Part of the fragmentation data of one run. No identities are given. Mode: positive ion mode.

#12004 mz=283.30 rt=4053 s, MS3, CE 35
mz <- c(265.3195, 253.3528, 266.2892, 252.4662, 211.7378, 199.3232, 227.5498, 107.9620, 213.1279, 255.1014, 90.8583)
rel_int <- c(1000, 633, 332, 115, 93, 46, 41, 36, 33, 32, 32)

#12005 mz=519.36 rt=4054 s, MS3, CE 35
mz <- c(501.3887, 184.0585)
rel_int <- c(1000, 123)

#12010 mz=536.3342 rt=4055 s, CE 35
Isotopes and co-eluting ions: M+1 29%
mz <- c(520.4129, 184.0434, 519.5104, 518.5019)
rel_int <- c(1000, 705, 304, 33)

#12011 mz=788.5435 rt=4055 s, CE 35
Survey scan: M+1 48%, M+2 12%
mz <- c(604.5777, 603.6772, 752.3180)
rel_int <- c(1000, 403, 60)

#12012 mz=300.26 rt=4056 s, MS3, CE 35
mz <- c(282.3506, 270.4045, 264.3450, 265.2819, 254.2368)
rel_int <- c(1000, 223, 139, 53, 37)

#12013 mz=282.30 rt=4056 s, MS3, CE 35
mz <- c(264.2374, 252.2504, 265.2433, 254.3651, 211.0424, 121.0324, 95.0620, 210.0769)
rel_int <- c(1000, 479, 205, 84, 55, 46, 43, 31)

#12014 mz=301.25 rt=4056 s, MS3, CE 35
mz <- c(283.3327, 271.3786, 265.4265, 270.4825, 255.4300, 266.3452)
rel_int <- c(1000, 232, 160, 46, 33, 33)

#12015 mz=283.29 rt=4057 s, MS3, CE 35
mz <- c(265.2842, 253.4451, 266.3291, 248.2154, 252.8266, 95.0414, 90.9587, 109.9430)
rel_int <- c(1000, 456, 240, 153, 107, 35, 33, 31)

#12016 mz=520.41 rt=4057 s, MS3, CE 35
mz <- c(502.4858, 337.3503, 163.3457, 443.2169, 184.0922, 307.4650, 139.1462, 460.1687, 138.0602, 176.9315, 199.0448, 395.0644, 219.1820, 185.8813)
rel_int <- c(1000, 316, 289, 183, 100, 81, 72, 71, 69, 57, 51, 49, 38, 34)

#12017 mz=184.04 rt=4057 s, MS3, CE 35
mz <- c(86.0267, 124.9507, 114.8818, 165.8196)
rel_int <- c(1000, 376, 72, 31)

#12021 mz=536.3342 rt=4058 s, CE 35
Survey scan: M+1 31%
mz <- c(520.5115, 184.0925, 519.3940)
rel_int <- c(1000, 721, 226)

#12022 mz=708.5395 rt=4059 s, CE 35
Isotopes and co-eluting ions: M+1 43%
mz <- c(318.3749, 679.1932, 366.4435, 649.9787, 561.2808, 661.4434, 538.5003, 534.6119, 379.2284)
rel_int <- c(1000, 85, 83, 77, 76, 76, 53, 39, 33)

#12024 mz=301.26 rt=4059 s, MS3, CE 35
mz <- c(283.3093, 271.3111, 265.3090, 241.3023, 255.3385, 266.2953, 254.4500, 270.3322)
rel_int <- c(1000, 361, 103, 36, 34, 32, 31, 30)

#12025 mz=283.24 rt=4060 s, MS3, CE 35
mz <- c(265.3664, 253.2585, 266.3251, 211.9689, 255.3412, 122.0184, 109.9660, 94.8250)
rel_int <- c(1000, 665, 315, 44, 43, 34, 33, 33)

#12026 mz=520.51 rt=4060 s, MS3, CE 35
mz <- c(337.3911, 502.4385, 443.3462, 184.0141, 455.7101, 162.9187, 500.3784, 283.9196, 263.0277, 406.6794, 307.1432, 221.8253, 503.2814, 166.0072)
rel_int <- c(1000, 797, 534, 203, 94, 61, 57, 50, 44, 41, 40, 37, 35, 30)

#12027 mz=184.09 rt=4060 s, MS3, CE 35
mz <- c(86.0190, 124.8889, 59.9258, 103.9814)
rel_int <- c(1000, 460, 157, 107)

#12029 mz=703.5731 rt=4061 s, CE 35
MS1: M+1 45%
mz <- c(685.5595, 318.2073, 520.6172, 385.1497, 335.1248, 329.2615, 556.5299, 228.0154)
rel_int <- c(1000, 83, 78, 71, 65, 35, 33, 31)

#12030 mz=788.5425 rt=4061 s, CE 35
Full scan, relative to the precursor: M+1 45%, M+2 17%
mz <- c(603.5862)
rel_int <- c(1000)

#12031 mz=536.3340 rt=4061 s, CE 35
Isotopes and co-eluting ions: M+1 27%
mz <- c(520.4157, 183.9840, 519.4113)
rel_int <- c(1000, 692, 191)

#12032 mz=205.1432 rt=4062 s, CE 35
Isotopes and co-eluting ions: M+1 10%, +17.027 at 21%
mz <- c(86.9190, 145.0185, 187.0007)
rel_int <- c(1000, 39, 31)

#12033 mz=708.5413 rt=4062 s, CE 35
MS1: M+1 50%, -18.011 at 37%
mz <- c(318.3588, 300.3503, 587.2346, 319.3246, 690.3678, 561.0413)
rel_int <- c(1000, 109, 49, 45, 42, 33)

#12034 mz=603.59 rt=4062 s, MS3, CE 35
mz <- c(265.1510, 321.4547, 263.3304, 529.5515, 319.4631, 335.2398, 179.1898, 277.3667, 199.1457, 192.9779, 249.1354, 303.2090, 267.1714, 339.4111)
rel_int <- c(1000, 263, 216, 208, 123, 119, 102, 89, 86, 79, 73, 72, 46, 33)

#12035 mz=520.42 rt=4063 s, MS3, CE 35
mz <- c(502.3184, 337.3285, 149.0896, 372.5430, 184.2678, 363.7847, 442.7421, 263.5498, 198.9956)
rel_int <- c(1000, 690, 137, 132, 119, 92, 69, 52, 46)

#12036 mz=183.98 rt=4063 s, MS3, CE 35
mz <- c(86.0205, 124.8705, 70.7750, 60.0418, 86.8272)
rel_int <- c(1000, 446, 112, 74, 36)

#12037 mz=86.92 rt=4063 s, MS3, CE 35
mz <- c(83.3759)
rel_int <- c(1000)

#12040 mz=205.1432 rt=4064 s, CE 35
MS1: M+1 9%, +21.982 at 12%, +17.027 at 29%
mz <- c(86.8717, 144.9018)
rel_int <- c(1000, 85)

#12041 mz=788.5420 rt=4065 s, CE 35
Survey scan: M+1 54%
mz <- c(603.5646)
rel_int <- c(1000)

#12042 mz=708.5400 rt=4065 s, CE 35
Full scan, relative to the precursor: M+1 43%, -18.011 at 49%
mz <- c(318.4137, 497.6025, 379.1887, 253.3438, 663.2843)
rel_int <- c(1000, 678, 630, 439, 238)

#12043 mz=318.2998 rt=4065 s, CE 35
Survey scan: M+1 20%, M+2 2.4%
mz <- c(302.2716, 300.2673, 282.3068)
rel_int <- c(1000, 113, 65)

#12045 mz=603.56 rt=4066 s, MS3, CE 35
mz <- c(265.1329, 323.6494, 585.3449, 319.3605, 547.5607, 263.1593, 321.2470)
rel_int <- c(1000, 944, 912, 799, 775, 532, 240)

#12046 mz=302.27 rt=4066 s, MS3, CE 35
mz <- c(284.2744, 272.3690, 266.1165, 271.7439, 282.3201, 270.3027)
rel_int <- c(1000, 312, 147, 96, 74, 31)

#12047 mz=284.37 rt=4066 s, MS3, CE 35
mz <- c(266.3550, 254.3313, 267.1096, 264.3821, 136.2123, 120.9539, 253.3094, 249.2728, 134.5978)
rel_int <- c(1000, 760, 183, 181, 85, 64, 58, 48, 32)

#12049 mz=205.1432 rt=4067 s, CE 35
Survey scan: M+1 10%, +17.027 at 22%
mz <- c(86.8789, 145.0508)
rel_int <- c(1000, 73)

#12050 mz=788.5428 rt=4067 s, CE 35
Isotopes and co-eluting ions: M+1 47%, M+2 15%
mz <- c(603.5939)
rel_int <- c(1000)

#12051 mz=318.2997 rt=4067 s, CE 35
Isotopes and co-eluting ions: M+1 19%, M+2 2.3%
mz <- c(302.2406, 284.3106, 300.3407)
rel_int <- c(1000, 325, 109)

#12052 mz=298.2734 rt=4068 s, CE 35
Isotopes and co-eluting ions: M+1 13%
mz <- c(280.2417)
rel_int <- c(1000)

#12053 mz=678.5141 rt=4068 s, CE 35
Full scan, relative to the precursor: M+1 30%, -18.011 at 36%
mz <- c(659.1104, 531.6292, 558.3408, 597.3439, 319.2704, 264.2662, 497.4877, 629.8116, 660.4760, 640.0903, 646.1252, 580.3903, 438.9164, 622.8738, 369.2098, 653.5162, 221.1917, 537.5989, 600.3549, 289.1264, 361.3629, 472.2606)
rel_int <- c(1000, 750, 701, 631, 569, 530, 525, 462, 402, 368, 350, 337, 300, 266, 217, 215, 208, 194, 187, 155, 112, 92)

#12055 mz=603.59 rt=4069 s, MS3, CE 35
mz <- c(319.3245, 177.1640, 265.5050, 209.2761, 247.3690, 184.8962, 323.4561, 203.0692, 245.1604, 266.3036, 173.0253, 341.5905, 267.4021, 547.4653, 263.1586, 369.4472)
rel_int <- c(1000, 446, 415, 360, 349, 271, 169, 151, 111, 105, 103, 100, 81, 81, 56, 50)

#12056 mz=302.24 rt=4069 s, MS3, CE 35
mz <- c(284.3146, 272.3708, 282.4132, 266.3194, 267.1939, 270.1738)
rel_int <- c(1000, 244, 98, 97, 44, 40)

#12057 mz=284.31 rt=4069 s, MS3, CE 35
mz <- c(266.2619, 254.3075, 264.3188, 267.3257, 123.9948, 185.2179, 261.3228, 237.1485, 256.5625, 109.1950, 253.4022, 213.0110, 94.3917)
rel_int <- c(1000, 536, 273, 241, 94, 88, 63, 46, 40, 38, 38, 36, 30)

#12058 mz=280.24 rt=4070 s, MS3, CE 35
mz <- c(262.2499, 250.2776, 263.1789, 233.0410, 119.0925, 134.9684, 260.2508, 175.2753, 245.1933, 196.4066, 90.9030, 133.1983, 219.2041, 154.0747, 97.9783, 105.0938, 108.0924, 132.4232, 150.8141, 252.3356, 107.0138, 222.1797)
rel_int <- c(1000, 676, 317, 158, 143, 119, 118, 96, 82, 80, 78, 73, 71, 71, 70, 64, 64, 47, 46, 44, 43, 42)

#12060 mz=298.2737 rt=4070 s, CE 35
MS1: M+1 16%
mz <- c(280.2866)
rel_int <- c(1000)

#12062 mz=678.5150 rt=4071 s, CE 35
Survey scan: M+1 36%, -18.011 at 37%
mz <- c(318.3112, 282.2100, 238.2905)
rel_int <- c(1000, 52, 50)

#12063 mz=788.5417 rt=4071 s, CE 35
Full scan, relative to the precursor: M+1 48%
mz <- c(604.5223, 603.5041, 729.7791, 777.4191)
rel_int <- c(1000, 241, 45, 36)

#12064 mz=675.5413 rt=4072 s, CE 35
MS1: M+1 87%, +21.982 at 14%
mz <- c(658.3738, 318.3693, 657.4471, 645.3585, 416.1154, 392.8687, 538.4742, 229.0668)
rel_int <- c(1000, 949, 757, 498, 384, 360, 170, 118)

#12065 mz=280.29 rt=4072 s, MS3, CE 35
mz <- c(262.3704, 250.2639, 245.3579, 122.9791, 90.9443, 154.0250, 134.9539, 81.0009, 252.2363, 108.7047, 121.1280, 263.3898, 140.0528, 118.9605, 248.8834, 163.0043, 220.1476, 107.1182, 126.0970, 95.0728, 236.5064, 149.1133)
rel_int <- c(1000, 695, 177, 163, 159, 157, 144, 130, 128, 113, 110, 97, 91, 85, 82, 72, 62, 61, 55, 50, 45, 42)

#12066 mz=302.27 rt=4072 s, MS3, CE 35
mz <- c(284.2948, 272.3531, 282.4071, 266.4410, 271.0890, 283.3836, 267.3765, 237.3518)
rel_int <- c(1000, 265, 74, 52, 51, 43, 42, 36)

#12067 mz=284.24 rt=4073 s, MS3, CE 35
mz <- c(266.3119, 254.1843, 264.2527, 267.3758, 97.1575, 228.6279, 252.4044, 136.0710, 107.8750, 223.2480, 185.1340)
rel_int <- c(1000, 453, 131, 92, 68, 58, 47, 41, 33, 31, 30)

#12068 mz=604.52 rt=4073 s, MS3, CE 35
mz <- c(319.2437, 320.2944, 274.7175)
rel_int <- c(1000, 879, 863)

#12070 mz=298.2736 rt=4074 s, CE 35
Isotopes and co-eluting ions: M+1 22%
mz <- c(280.2545)
rel_int <- c(1000)

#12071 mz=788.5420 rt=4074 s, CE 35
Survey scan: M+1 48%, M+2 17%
mz <- c(604.6365, 603.5949, 653.6644)
rel_int <- c(1000, 212, 54)

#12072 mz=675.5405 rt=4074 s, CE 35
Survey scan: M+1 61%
mz <- c(657.1902, 318.2695, 658.2410, 639.5181, 525.2640, 648.3740, 587.8461, 632.7836, 400.9119, 536.6819, 319.1566, 617.3629, 504.5768, 339.1392, 484.9000, 502.2119, 487.4634, 369.1600, 438.1642, 276.9243, 631.5898, 603.4674)
rel_int <- c(1000, 777, 381, 287, 241, 178, 147, 140, 124, 89, 87, 83, 82, 72, 67, 65, 63, 62, 56, 48, 43, 38)

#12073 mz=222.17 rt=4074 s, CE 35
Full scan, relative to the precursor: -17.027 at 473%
mz <- c(204.9690, 204.2442, 175.9404, 181.0267, 199.0736, 213.1445, 137.8699)
rel_int <- c(1000, 161, 146, 108, 83, 61, 46)

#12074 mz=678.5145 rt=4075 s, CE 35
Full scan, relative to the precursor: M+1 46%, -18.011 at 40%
mz <- c(318.3845, 558.4337, 652.0264, 300.3046, 642.5833, 660.2615, 612.2863, 349.9684, 516.2198, 601.0989)
rel_int <- c(1000, 115, 94, 63, 60, 59, 57, 37, 33, 31)

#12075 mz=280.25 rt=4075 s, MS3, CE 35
mz <- c(262.2784, 250.2944, 245.2436, 154.1359, 132.9171, 140.0173, 263.2480, 252.3519, 121.1362, 147.0364, 93.1759, 135.1058, 233.2920, 119.1007, 100.0181, 260.4523, 151.0613, 104.9804, 94.9052, 109.0417, 91.0732, 136.9766)
rel_int <- c(1000, 633, 300, 132, 120, 119, 97, 87, 83, 65, 64, 51, 50, 49, 47, 43, 41, 41, 38, 37, 36, 36)

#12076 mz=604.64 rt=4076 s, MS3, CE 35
mz <- c(265.2388, 266.3503, 262.0990, 268.0879, 320.3939, 341.3043, 194.6211, 530.1303, 210.3269, 264.2222)
rel_int <- c(1000, 975, 437, 333, 332, 332, 290, 269, 233, 143)

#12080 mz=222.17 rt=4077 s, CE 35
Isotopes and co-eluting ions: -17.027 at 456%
mz <- c(204.9676, 194.1570, 193.1158)
rel_int <- c(1000, 50, 35)

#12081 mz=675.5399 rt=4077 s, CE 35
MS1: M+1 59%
mz <- c(657.2696, 318.2993, 536.5500, 657.9625, 282.2602, 593.3118, 643.8582, 358.3392, 640.0733, 654.0168, 504.5899, 340.3378, 528.6142, 616.4100, 632.4769, 357.6713, 603.3728, 379.3785, 300.3459, 397.3535, 641.2935, 630.6379)
rel_int <- c(1000, 502, 230, 226, 203, 202, 198, 194, 192, 168, 156, 121, 111, 107, 105, 100, 78, 78, 73, 70, 60, 53)

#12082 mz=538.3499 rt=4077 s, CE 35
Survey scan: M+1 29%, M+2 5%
mz <- c(520.4232, 521.4020, 184.0619)
rel_int <- c(1000, 430, 209)

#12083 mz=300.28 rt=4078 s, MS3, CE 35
mz <- c(282.3433, 270.3909, 264.2746, 265.2727, 252.2825)
rel_int <- c(1000, 411, 147, 67, 36)

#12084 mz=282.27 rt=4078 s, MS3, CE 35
mz <- c(264.3128, 252.3112, 265.3212, 134.8943, 254.3813, 247.2765)
rel_int <- c(1000, 403, 194, 53, 43, 41)

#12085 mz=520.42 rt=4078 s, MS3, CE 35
mz <- c(337.1669, 338.5551, 180.9474, 184.9049, 443.5596, 163.0914)
rel_int <- c(1000, 473, 344, 252, 249, 141)

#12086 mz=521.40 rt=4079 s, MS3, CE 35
mz <- c(338.4619, 337.4059, 162.3051, 444.5428, 246.0921, 153.1070, 323.9186, 207.2534, 181.8567)
rel_int <- c(1000, 673, 371, 117, 109, 82, 71, 67, 62)

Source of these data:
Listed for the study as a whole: food metagenome, blank sample
MS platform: LTQ-FT (Thermo Fisher Scientific)
Run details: organism: food metagenome; food: Bread
Title: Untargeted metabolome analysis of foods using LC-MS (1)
